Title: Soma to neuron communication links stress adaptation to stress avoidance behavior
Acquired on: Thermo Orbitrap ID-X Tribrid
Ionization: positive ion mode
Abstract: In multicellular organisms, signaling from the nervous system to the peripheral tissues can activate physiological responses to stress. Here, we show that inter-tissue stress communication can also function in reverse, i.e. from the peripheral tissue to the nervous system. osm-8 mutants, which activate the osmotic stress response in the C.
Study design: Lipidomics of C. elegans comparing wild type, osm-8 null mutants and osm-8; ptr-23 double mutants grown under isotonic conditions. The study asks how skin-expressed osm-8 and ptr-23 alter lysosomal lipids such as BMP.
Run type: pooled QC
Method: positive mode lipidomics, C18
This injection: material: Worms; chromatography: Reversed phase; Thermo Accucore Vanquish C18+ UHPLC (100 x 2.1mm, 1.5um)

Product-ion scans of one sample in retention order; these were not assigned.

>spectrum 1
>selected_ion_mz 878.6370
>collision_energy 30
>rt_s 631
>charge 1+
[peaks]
184.0731(1000)
524.5051(51)
122.9852(48)
95.4833(46)
275.6818(44)

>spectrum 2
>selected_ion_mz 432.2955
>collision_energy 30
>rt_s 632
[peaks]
88.1119(1000)
181.6951(583)
70.7095(568)
152.6185(562)

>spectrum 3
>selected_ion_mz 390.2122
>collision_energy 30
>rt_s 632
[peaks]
149.0232(1000)
168.1999(120)
91.0379(110)
140.8182(109)

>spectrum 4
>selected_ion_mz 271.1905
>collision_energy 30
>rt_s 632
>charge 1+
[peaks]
149.1324(1000)
75.5383(839)
80.4775(813)
61.0392(787)
153.4000(717)

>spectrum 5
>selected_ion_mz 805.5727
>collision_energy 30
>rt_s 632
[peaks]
184.0731(1000)
589.5198(446)
146.9824(268)
622.4915(238)
621.4778(125)
746.4875(97)
791.0367(81)

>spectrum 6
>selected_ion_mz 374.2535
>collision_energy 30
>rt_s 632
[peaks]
70.4687(1000)
61.5261(959)
86.6929(954)
50.5954(849)
187.6001(844)

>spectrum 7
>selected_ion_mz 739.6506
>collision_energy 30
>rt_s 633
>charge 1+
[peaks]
184.0732(1000)
185.0766(120)
86.0962(30)
599.5013(29)

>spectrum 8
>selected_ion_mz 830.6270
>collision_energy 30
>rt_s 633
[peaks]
647.5009(1000)
146.9815(875)
184.0730(468)
771.4948(316)
625.5179(191)
648.5027(158)
185.0768(84)
95.0858(39)
489.2355(35)
626.5164(34)

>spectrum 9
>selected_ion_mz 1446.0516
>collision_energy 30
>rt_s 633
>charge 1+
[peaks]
184.0730(1000)
770.5753(137)
985.3497(49)
515.7550(47)
645.5585(46)
595.7036(43)
268.0781(42)
734.7789(39)

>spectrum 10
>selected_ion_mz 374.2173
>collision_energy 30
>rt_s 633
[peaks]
80.1371(1000)
101.5759(944)
292.9783(902)
103.8363(869)

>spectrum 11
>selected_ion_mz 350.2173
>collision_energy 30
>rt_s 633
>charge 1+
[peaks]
124.0525(1000)
88.9602(896)
250.0102(860)
232.2365(799)

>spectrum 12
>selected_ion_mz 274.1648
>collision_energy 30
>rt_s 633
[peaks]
113.0599(1000)
184.0833(777)
83.0299(705)
146.1104(613)

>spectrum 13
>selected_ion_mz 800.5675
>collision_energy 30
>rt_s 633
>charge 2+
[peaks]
184.0732(1000)
296.9102(112)

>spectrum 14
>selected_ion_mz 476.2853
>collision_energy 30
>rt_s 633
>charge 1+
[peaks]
75.6490(1000)
143.5960(930)
73.1988(899)
349.0573(836)
136.5533(823)
69.4282(795)
64.5623(766)
68.4478(756)
70.2619(729)
69.2216(706)

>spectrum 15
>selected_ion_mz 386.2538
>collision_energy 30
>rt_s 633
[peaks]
52.0270(1000)
78.6460(999)

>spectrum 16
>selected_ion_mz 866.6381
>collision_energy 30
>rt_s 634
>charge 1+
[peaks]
184.0731(1000)
134.3395(78)
422.5529(77)

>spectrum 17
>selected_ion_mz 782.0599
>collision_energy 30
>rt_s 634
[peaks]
184.0732(1000)
86.0963(38)
212.1041(29)

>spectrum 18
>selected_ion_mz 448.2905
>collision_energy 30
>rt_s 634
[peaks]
88.1118(1000)
104.0565(977)
141.3496(920)
361.4456(889)
66.8133(838)

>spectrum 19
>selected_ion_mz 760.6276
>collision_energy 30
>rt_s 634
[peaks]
577.5623(1000)
701.5547(701)
184.0736(187)
146.9817(170)
86.0964(156)
760.6295(141)
355.0710(125)
577.6712(73)
702.5562(71)
578.5687(55)

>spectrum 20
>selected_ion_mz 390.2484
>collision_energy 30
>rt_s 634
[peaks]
149.0230(1000)

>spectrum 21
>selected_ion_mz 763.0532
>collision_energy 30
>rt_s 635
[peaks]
184.0734(1000)
146.9821(236)
703.5627(128)
334.8490(93)
257.9818(79)
308.0183(72)
579.5597(70)
95.8920(66)

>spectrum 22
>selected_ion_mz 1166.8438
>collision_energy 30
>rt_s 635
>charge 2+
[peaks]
184.0735(1000)
792.5556(199)
609.4888(172)
502.3286(157)
733.4829(125)
770.5735(92)
490.3298(74)
610.4888(72)
793.5535(67)
776.1419(67)

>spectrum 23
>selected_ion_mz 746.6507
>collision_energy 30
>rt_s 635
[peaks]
184.0730(1000)
185.0777(201)
89.0596(112)
711.6854(101)
186.0792(95)

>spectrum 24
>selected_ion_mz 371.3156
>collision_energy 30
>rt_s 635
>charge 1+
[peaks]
129.0554(1000)
84.8571(734)
110.9634(558)
65.2504(537)
313.1872(515)
198.6314(490)
66.1944(485)

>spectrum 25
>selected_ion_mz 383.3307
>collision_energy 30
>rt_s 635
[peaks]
383.3315(1000)
118.8632(215)
306.8848(202)
83.2489(201)
62.6107(200)
179.4288(195)
63.8069(176)

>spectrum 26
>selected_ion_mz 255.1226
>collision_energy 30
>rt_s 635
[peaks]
62.0555(1000)
78.1032(916)
118.5769(783)

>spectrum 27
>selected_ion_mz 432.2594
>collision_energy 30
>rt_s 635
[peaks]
275.1509(1000)
318.5661(911)
165.1826(891)
374.7025(888)

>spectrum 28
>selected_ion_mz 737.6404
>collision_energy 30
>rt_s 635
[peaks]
184.0733(1000)
86.0963(26)

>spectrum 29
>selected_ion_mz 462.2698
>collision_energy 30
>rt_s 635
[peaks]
119.2967(1000)
85.1685(947)
68.1361(919)
98.0362(890)
90.9482(874)
254.3657(868)
62.8439(851)
65.1089(842)

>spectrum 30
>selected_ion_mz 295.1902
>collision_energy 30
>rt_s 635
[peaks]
123.0806(1000)
53.9896(938)
73.9278(936)
104.9335(750)

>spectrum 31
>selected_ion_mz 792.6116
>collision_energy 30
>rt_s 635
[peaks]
146.9816(1000)
609.4850(855)
733.4769(390)
587.5027(294)
86.0963(246)
610.4875(96)
184.0730(57)
734.4826(48)
465.2368(44)
588.5076(37)

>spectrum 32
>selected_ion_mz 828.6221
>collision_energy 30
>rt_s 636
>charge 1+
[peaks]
184.0731(1000)
770.5726(68)

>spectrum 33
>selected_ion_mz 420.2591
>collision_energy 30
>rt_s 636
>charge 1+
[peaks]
171.8859(1000)
240.9460(978)
261.1951(903)
169.1278(864)
396.2200(863)
204.8032(841)
308.2181(780)

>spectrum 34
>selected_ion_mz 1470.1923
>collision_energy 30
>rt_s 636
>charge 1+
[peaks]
184.0732(1000)
185.0770(51)

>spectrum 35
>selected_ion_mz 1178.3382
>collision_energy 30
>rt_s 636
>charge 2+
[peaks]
184.0728(1000)
792.5518(913)
609.4860(490)
793.5555(434)
734.4896(319)
733.4764(304)
610.4804(272)
794.5663(214)
902.4910(192)
502.3330(187)

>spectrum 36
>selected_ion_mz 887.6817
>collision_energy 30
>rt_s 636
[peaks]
184.0734(1000)
770.5735(109)
490.3286(85)
300.0161(84)
502.3272(72)
341.3017(56)
841.6846(53)
106.0930(51)

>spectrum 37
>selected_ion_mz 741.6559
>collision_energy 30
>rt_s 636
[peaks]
184.0731(1000)
185.0764(305)
186.0774(268)
600.5073(104)
184.0524(58)
124.9996(38)
86.0968(36)
187.0818(32)
582.5891(23)
349.7619(23)

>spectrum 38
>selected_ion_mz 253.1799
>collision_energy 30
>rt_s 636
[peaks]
77.2814(1000)
125.4244(832)
101.8274(818)
105.8790(792)

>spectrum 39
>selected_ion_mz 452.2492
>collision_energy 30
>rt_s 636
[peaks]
105.0868(1000)
53.1969(900)
78.1841(868)
249.7640(860)

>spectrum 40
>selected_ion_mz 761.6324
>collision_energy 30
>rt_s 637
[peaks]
578.5667(1000)
702.5594(613)
577.5617(368)
146.9818(224)
86.0965(203)
184.0734(179)
761.6271(159)
355.0684(109)
701.5517(107)
356.0684(97)

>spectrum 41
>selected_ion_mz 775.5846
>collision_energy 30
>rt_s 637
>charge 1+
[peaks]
184.0733(1000)
186.0780(546)
185.0775(423)
532.9081(185)
187.0819(179)
86.0965(141)
329.7389(131)
259.7940(130)

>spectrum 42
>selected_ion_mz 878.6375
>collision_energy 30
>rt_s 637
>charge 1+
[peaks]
184.0733(1000)
485.8234(54)
123.1322(49)

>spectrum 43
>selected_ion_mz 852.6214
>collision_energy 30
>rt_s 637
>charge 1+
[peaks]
184.0732(1000)
550.4706(52)
206.2635(51)
369.3459(46)

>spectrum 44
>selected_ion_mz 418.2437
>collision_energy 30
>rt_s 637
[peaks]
125.6940(1000)
98.0013(976)

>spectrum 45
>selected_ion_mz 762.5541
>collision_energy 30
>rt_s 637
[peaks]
184.0731(1000)
146.9823(382)
578.5709(375)
703.5568(276)
579.5723(190)
702.5546(156)
357.0692(155)
86.0964(145)
641.7841(112)
105.9992(86)

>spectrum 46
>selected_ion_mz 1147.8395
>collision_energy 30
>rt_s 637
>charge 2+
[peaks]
184.0730(1000)
792.5515(245)

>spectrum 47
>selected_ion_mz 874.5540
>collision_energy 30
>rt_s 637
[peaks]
792.5549(1000)
609.4863(972)
146.9820(817)
184.0734(554)
733.4783(445)
107.0553(287)

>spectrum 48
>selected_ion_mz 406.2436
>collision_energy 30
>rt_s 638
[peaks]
143.0446(1000)
66.1367(893)
80.7988(892)
60.9691(861)
94.2277(790)

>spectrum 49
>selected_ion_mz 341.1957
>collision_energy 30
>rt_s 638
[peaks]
61.0284(1000)
101.1646(951)
241.9710(947)
71.8032(944)
60.3234(920)
102.8250(899)

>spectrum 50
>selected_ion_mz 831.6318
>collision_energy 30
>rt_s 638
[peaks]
184.0732(1000)
648.5054(671)
146.9818(644)
626.5209(250)
403.0194(219)
207.0140(188)
111.9674(186)
636.8676(182)
185.0774(182)
335.8378(171)

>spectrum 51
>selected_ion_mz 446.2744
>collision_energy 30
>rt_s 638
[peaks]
145.5488(1000)
86.2793(843)
299.5828(818)
402.8947(768)
94.6960(764)
133.3209(753)
119.5737(731)
213.4562(731)

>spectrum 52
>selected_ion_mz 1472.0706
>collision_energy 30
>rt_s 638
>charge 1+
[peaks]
184.0731(1000)
185.0769(153)
677.7502(41)
405.3210(37)
726.2921(35)
416.7242(34)

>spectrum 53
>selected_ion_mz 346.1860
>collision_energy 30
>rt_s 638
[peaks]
82.8599(1000)
75.9146(991)
180.5541(986)
173.7094(972)
51.7125(909)
149.8551(800)

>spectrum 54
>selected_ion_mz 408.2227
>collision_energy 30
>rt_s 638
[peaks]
202.9725(1000)
130.2640(959)
60.6173(922)

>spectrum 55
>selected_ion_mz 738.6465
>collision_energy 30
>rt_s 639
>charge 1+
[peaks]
184.0733(1000)
86.0963(24)

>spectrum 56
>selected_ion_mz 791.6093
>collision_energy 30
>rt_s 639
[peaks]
146.9816(1000)
609.4855(826)
733.4742(371)
587.5015(323)
184.0732(278)
86.0964(264)
650.5222(46)
465.2352(43)
95.0854(41)
97.1011(40)

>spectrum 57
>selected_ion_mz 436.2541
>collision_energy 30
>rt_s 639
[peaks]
130.1983(1000)
169.0560(823)
83.2565(791)
163.6107(790)

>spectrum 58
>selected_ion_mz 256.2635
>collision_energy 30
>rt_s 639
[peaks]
256.2630(1000)
76.4028(193)

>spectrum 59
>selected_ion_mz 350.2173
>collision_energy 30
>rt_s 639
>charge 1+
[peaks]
307.6102(1000)
136.6627(994)
244.1432(976)
67.5250(898)
206.8728(889)
62.7858(886)
57.4175(879)

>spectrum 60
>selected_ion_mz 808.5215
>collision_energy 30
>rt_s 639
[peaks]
184.0733(1000)
86.0963(31)

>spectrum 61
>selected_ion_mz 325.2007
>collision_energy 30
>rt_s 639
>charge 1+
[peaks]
145.4989(1000)
96.8381(851)
56.4055(839)
233.0286(818)
57.3731(793)
77.1125(793)
52.0013(767)
56.5010(743)

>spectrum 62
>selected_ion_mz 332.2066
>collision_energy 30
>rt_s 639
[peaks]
179.6505(1000)
99.4492(880)
124.8767(836)
73.5103(819)
66.8770(739)
66.9678(700)

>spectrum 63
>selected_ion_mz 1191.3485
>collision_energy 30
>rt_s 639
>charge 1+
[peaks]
184.0737(1000)
146.9822(286)
794.5964(204)
229.8682(188)

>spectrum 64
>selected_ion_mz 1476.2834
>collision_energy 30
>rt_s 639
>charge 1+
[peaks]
184.0731(1000)
184.0521(40)
185.0759(27)
348.9614(21)

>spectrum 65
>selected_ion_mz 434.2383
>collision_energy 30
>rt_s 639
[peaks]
173.7763(1000)
87.8004(931)
234.0391(928)
176.6250(919)
77.8823(898)
126.9781(879)
100.5684(845)
222.5408(828)

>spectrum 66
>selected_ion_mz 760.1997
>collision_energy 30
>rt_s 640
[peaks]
184.0731(1000)
577.5623(924)
701.5558(602)
185.0765(166)
86.0962(157)
146.9819(122)
355.0701(93)
576.5601(50)
537.5693(31)
359.0286(25)

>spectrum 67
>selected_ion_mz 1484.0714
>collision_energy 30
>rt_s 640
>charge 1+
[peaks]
184.0730(1000)
185.0767(57)
771.5718(56)
770.5671(45)

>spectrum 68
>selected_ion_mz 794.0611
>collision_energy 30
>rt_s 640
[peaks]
184.0733(1000)
146.9816(44)
86.0963(42)
610.4872(34)

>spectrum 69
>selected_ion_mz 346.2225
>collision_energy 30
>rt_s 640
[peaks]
81.5856(1000)
116.4393(870)
113.0596(817)

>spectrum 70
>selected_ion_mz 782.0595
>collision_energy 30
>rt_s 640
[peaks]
184.0731(1000)
86.0962(42)
612.5043(31)
146.9816(21)

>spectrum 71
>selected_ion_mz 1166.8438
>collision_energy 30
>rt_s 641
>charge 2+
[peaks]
184.0728(1000)
1862.7871(234)
559.2451(225)
403.4415(223)
1515.9335(218)
356.6362(203)
162.8055(184)
233.7651(184)

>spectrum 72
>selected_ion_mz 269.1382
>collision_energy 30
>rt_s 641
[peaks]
72.0760(1000)
137.2934(883)
59.8719(873)
76.7389(867)
179.2793(856)
172.1213(841)

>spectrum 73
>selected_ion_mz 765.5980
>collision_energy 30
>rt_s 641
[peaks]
624.5108(1000)
184.0735(870)
339.2919(371)
110.8569(196)

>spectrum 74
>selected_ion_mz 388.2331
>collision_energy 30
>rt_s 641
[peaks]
88.1120(1000)
379.7926(512)
168.3041(435)
242.3570(432)
99.0342(399)
82.5688(362)

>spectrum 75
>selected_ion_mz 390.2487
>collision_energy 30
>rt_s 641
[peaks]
149.0229(1000)
71.0587(140)
157.8161(127)
98.9016(119)
57.0697(111)
351.3754(108)

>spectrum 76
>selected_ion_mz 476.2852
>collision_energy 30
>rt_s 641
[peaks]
87.5633(1000)
228.7002(928)
69.5664(894)
124.7456(860)
179.1405(858)
192.3553(814)
60.8298(797)

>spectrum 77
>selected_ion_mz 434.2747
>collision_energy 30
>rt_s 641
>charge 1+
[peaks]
88.1119(1000)
125.4625(452)
77.7446(432)
131.3509(427)
145.5549(419)
151.1893(417)
56.5444(406)

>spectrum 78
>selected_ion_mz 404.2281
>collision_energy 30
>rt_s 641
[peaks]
88.1121(1000)
115.4525(812)
115.4698(749)
96.6517(698)

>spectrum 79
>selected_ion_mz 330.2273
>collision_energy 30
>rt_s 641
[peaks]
60.7648(1000)

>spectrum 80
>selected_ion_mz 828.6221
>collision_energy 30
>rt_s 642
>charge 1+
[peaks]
184.0732(1000)
770.5743(68)

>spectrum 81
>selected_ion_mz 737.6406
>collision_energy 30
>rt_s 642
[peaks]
184.0732(1000)
86.0962(27)

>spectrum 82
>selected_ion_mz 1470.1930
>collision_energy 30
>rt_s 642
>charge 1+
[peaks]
184.0732(1000)
185.0764(38)
732.5588(26)
693.8964(26)
333.8449(21)
181.8298(21)

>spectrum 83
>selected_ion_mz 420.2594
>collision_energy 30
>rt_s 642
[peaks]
50.4709(1000)
292.2370(986)
117.9675(980)
58.3304(970)
76.3457(955)
62.3065(902)
111.7289(899)
62.1776(878)

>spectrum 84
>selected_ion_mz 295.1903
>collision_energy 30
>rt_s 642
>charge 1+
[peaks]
52.7982(1000)
122.0898(883)
229.5207(841)
59.3245(812)
93.3043(808)
109.7930(798)
93.4366(770)

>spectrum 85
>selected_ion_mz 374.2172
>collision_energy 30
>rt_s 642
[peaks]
59.0606(1000)
88.1118(912)
223.0230(865)
241.0260(778)

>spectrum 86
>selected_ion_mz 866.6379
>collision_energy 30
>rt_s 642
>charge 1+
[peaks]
184.0733(1000)
243.6767(106)
108.6978(89)

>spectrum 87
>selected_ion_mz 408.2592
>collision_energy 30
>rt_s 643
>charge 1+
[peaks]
391.3513(1000)
204.2497(821)
97.0648(801)
102.6860(791)

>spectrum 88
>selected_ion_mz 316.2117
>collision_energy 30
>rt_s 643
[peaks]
316.2125(1000)
87.5729(609)

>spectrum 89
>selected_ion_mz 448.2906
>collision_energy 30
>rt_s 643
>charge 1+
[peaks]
88.1122(1000)
124.6828(338)
61.7530(335)
97.0646(322)
159.7195(317)
51.1108(293)

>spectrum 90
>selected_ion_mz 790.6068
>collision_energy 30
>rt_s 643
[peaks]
184.0730(1000)
649.5134(95)
732.5522(60)
257.6744(31)

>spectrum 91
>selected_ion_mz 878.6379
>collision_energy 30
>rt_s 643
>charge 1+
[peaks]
184.0731(1000)
820.5870(56)
185.0758(35)
689.4531(32)
773.1601(30)
131.0510(29)
677.5336(29)
151.8049(28)

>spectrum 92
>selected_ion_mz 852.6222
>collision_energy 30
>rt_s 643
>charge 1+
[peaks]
184.0733(1000)
625.5200(242)
367.8333(95)
542.0422(93)
205.2554(82)
253.2288(81)
145.1254(78)

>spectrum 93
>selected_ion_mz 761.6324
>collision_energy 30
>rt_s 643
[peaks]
184.0730(1000)
185.0771(399)
578.5676(263)
186.0773(233)
702.5552(199)
146.9819(88)
86.0966(68)
577.5622(47)
621.4907(44)
355.0701(44)

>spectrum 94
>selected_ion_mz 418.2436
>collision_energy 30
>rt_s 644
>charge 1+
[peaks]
51.2652(1000)
88.1121(998)
71.2365(906)
96.0515(903)
84.2343(850)
54.1347(806)

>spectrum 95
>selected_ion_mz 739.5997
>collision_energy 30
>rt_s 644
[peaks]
184.0732(1000)
185.0765(107)
599.5022(67)
86.0963(24)

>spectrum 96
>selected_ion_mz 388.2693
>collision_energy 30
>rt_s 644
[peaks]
88.1119(1000)
386.3380(302)
51.1086(279)
149.5474(276)
101.4362(269)
209.1029(261)

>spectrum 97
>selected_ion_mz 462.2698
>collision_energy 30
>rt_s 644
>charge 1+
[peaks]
88.1122(1000)
241.9655(740)
364.4193(648)
111.8570(603)

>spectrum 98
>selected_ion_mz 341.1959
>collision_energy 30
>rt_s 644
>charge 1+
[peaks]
136.1739(1000)
222.7516(942)
74.9831(870)
226.8148(858)

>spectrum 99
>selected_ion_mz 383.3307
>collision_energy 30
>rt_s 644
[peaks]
383.3318(1000)
94.9688(211)
81.8828(206)
245.9782(201)
95.9123(184)

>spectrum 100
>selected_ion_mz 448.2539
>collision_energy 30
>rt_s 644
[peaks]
88.1120(1000)
184.9361(291)
164.8160(284)
95.0863(260)
